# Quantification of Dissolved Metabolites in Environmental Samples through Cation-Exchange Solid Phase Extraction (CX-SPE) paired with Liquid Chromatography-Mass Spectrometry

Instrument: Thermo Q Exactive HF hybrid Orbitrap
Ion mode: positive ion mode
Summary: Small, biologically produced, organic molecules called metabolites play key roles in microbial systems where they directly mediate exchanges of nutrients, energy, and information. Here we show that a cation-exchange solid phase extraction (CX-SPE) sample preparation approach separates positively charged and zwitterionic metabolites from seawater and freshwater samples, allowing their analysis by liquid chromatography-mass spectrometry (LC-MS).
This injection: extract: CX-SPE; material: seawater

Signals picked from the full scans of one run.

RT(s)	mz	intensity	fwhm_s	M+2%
510	269.035	1.4e4	10	-
511	125.130	8.1e4	15	-
511	143.082	6.5e4	18	-
511	550.709	5.2e4	28	-
511	170.100	2.2e4	33	-
511	315.301	2.1e4	23	-
511	99.092	2.1e4	58	-
511	179.064	2.0e4	5	-
512	117.066	4.9e4	18	-
512	277.199	3.2e4	64	-
512	237.076	2.6e4	80	-
512	353.207	2.5e4	46	-
512	158.097	2.0e4	7	-
512	182.081	1.7e4	6	-
512	110.080	1.5e4	18	-
513	474.145	8.1e4	32	-
513	180.984	5.1e4	8	-
513	79.125	4.3e4	13	-
513	448.164	4.0e4	23	-
513	185.092	3.8e4	15	-
513	131.163	2.6e4	68	-
513	580.688	2.5e4	32	-
513	217.089	2.1e4	49	-
513	220.133	1.9e4	7	-
513	98.061	1.9e4	15	-
513	161.096	1.6e4	9	-
513	173.092	1.5e4	8	-
514	106.053	4.8e4	15	-
514	133.064	3.3e4	47	-
514	579.688	3.3e4	37	-
514	252.940	2.0e4	21	-
514	148.112	1.8e4	6	-
514	175.108	1.7e4	10	-
514	421.173	1.5e4	7	-
514	77.039	1.4e4	10	-
515	551.210	2.3e4	31	-
515	430.022	2.1e4	32	-
515	312.145	1.9e4	7	-
515	103.956	1.8e4	20	-
515	120.081	1.7e4	8	-
516	236.081	5.5e4	142	-
516	184.108	1.5e4	11	-
516	100.040	1.4e4	6	-
516	313.143	2.2e4	55	-
516	120.056	2.0e4	14	-
517	256.059	6.5e4	158	-
517	456.156	3.3e4	37	-
517	379.172	2.9e4	91	-
517	283.165	2.2e4	39	-
517	96.078	1.6e4	8	-
517	180.113	1.6e4	5	-
518	106.053	4.4e4	5	-
518	179.064	2.5e4	11	-
518	223.116	2.2e4	12	-
518	115.051	1.8e4	8	-
518	438.180	1.8e4	15	-
518	257.165	1.8e4	19	-
518	127.062	1.8e4	9	-
519	127.050	6.7e4	18	-
519	136.022	5.7e4	33	-
519	162.113	5.6e4	18	-
519	136.971	3.8e4	42	-
519	154.050	3.6e4	22	-
519	369.101	2.6e4	18	-
519	336.147	2.0e4	24	-
519	349.994	2.0e4	17	-
519	212.324	1.8e4	12	-
519	130.061	1.6e4	10	-
520	561.082	2.2e4	9	-
520	407.050	2.2e4	17	-
521	108.056	2.1e4	11	-
522	146.118	2.2e4	22	-
523	388.124	6.2e4	11	-
523	106.053	5.5e4	7	-
523	174.039	3.5e4	11	-
523	154.057	2.9e4	8	-
523	657.255	2.8e4	56	-
523	156.051	2.5e4	9	-
523	91.042	2.4e4	21	-
523	218.063	2.3e4	8	-
523	205.118	1.9e4	15	-
523	164.092	1.9e4	7	-
523	298.176	1.8e4	7	-
523	220.133	1.7e4	18	-
523	67.030	1.6e4	13	-
523	244.118	1.6e4	17	-
523	198.185	1.5e4	15	-
524	195.000	4.7e4	10	-
524	187.144	2.2e4	79	-
524	256.118	2.1e4	23	-
524	153.066	2.0e4	8	-
524	142.123	2.0e4	13	-
524	284.161	1.9e4	16	-
524	76.076	1.9e4	10	-
524	158.118	1.8e4	23	-
524	234.185	1.8e4	8	-
524	170.027	1.7e4	14	-
524	200.103	1.5e4	5	-
525	152.057	7.8e4	10	-
525	193.010	6.9e4	12	-
